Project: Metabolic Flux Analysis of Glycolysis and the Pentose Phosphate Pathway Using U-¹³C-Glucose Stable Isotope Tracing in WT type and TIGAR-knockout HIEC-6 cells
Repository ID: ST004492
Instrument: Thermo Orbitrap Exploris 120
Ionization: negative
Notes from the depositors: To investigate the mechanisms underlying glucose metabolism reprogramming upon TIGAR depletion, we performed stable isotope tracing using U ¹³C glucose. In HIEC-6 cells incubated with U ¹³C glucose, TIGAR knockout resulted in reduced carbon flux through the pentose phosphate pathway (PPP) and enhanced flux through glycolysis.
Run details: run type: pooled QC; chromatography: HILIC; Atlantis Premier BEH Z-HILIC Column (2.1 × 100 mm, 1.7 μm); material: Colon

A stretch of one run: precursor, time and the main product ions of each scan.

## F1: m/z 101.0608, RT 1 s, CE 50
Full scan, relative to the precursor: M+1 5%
101.0610 100
82.0919 4
59.0141 4

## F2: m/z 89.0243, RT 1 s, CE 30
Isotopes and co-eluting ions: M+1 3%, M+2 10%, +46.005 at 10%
89.0245 100

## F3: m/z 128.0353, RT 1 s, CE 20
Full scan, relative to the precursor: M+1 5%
128.0354 100
99.9942 5

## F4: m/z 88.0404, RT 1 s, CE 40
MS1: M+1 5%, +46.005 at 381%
88.0403 100
83.2968 15
50.6089 15

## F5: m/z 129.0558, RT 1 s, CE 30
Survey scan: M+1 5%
129.0562 100
50.3582 39

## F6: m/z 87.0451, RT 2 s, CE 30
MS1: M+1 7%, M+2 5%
87.0452 100
58.2761 17
54.7177 18

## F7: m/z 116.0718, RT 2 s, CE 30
116.0720 33
99.9258 100

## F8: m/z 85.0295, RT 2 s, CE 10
85.0296 100
57.9933 11

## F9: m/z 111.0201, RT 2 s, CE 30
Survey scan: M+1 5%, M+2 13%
111.0204 100
68.0257 21
67.0873 19

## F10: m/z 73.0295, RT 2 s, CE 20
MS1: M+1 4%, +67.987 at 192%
71.4998 97
71.3611 100
53.5215 100

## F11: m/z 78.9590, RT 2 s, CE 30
78.9590 100
60.3763 17

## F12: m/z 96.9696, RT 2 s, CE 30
96.9696 48
78.9590 100

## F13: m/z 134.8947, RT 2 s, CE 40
134.8948 100
108.0320 1
99.9258 4
93.0206 1
66.0098 1

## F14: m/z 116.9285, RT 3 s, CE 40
100.9260 100
90.0097 4

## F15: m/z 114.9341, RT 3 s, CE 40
114.9342 100
99.9257 3
97.9314 23
86.9545 1
84.9387 3

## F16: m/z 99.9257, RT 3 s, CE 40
99.9259 100
92.1303 2
76.3051 3
63.5761 2
62.7146 2
54.6285 2

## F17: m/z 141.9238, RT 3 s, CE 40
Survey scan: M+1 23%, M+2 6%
141.9238 100
99.9259 37
87.9924 2
60.0173 23
59.0138 21

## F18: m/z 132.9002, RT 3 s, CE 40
132.9002 100
97.9311 3
82.9585 2
66.0096 3

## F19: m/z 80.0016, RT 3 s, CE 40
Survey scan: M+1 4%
80.0017 100
71.2450 3

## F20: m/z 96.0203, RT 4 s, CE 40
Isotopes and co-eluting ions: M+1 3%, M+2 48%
96.0205 100
79.3389 19
77.9700 19

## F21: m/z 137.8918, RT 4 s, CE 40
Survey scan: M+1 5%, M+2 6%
137.8919 100
108.0225 5
100.9262 7
96.9029 3

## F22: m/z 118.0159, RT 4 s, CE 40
118.0160 34
100.9260 100
90.0097 11

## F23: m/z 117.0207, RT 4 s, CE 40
117.0203 6
99.9259 100

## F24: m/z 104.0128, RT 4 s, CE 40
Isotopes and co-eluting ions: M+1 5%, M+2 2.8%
104.0129 100
86.9271 5
63.9654 5

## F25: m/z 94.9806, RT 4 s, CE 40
94.9808 100
79.9576 9
76.9702 83

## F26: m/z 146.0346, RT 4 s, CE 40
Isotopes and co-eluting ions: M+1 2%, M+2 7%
146.0367 73
119.0243 36
118.0164 18
92.0131 16
86.1012 8
66.0098 100
61.9884 100

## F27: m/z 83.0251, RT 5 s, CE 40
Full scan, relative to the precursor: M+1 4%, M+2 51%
83.0251 100
58.6679 8

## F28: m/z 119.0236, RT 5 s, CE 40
117.0018 8
112.0988 6
101.9239 100
99.9262 9
94.9805 47
76.9702 69
66.0098 17
61.9881 34
60.9755 8

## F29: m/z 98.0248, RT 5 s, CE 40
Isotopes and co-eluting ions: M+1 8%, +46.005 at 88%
98.0247 100
84.5840 7
60.6944 7
58.1747 7

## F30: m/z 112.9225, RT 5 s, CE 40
112.9228 13
68.9958 100

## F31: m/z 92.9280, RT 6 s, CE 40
92.9282 49
66.0096 50
65.0146 100

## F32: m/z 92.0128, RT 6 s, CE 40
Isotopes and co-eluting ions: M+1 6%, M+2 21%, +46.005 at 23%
82.0307 40
66.0100 100
65.0148 94

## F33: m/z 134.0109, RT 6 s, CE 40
134.0112 100
107.0366 72
107.0239 27
99.9261 34
92.0256 18
66.0098 58

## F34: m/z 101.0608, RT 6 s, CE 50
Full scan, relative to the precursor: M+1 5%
101.0608 100
69.9583 4
57.0176 3

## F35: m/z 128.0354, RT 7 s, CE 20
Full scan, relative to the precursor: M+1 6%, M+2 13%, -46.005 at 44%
128.0355 100
99.9944 8
62.0087 4

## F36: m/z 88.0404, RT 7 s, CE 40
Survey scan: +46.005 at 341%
88.0404 100
87.8311 12

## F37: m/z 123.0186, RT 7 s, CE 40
123.0192 100
74.3474 15
71.6109 15

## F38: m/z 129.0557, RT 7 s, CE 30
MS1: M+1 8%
129.0558 100
71.2369 36

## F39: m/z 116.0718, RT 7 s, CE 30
116.0719 33
99.9259 100

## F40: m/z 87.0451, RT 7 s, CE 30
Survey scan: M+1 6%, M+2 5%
87.0450 100
79.8800 18
60.5942 18
59.6209 17

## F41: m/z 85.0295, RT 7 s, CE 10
85.0295 100
57.9934 25

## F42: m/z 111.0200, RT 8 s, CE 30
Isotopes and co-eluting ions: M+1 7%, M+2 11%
111.0194 100
83.5990 16

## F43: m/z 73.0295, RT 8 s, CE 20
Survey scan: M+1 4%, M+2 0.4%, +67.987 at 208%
56.7796 100

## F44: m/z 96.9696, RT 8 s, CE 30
96.9697 77
78.9591 100
77.0891 13

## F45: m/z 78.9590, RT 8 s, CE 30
78.9591 100
74.3160 19

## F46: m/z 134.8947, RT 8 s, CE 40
134.8947 100
108.0315 1
99.9258 5
93.0208 1
66.0097 2

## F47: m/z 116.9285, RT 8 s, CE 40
100.9260 100
90.0098 14

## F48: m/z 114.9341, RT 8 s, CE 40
114.9342 100
99.9260 5
97.9314 21
86.9545 2
84.9387 3
71.0500 1

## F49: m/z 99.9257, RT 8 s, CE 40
99.9258 100
67.0712 2
63.2609 2
54.2577 2
50.4459 2

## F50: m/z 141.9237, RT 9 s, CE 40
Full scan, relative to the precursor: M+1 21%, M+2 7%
141.9239 100
99.9258 39
60.0173 20
59.0139 21
56.9650 2

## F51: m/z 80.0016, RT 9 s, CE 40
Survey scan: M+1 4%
80.0016 100
73.3905 3
65.9244 3
55.3603 3
50.9284 3
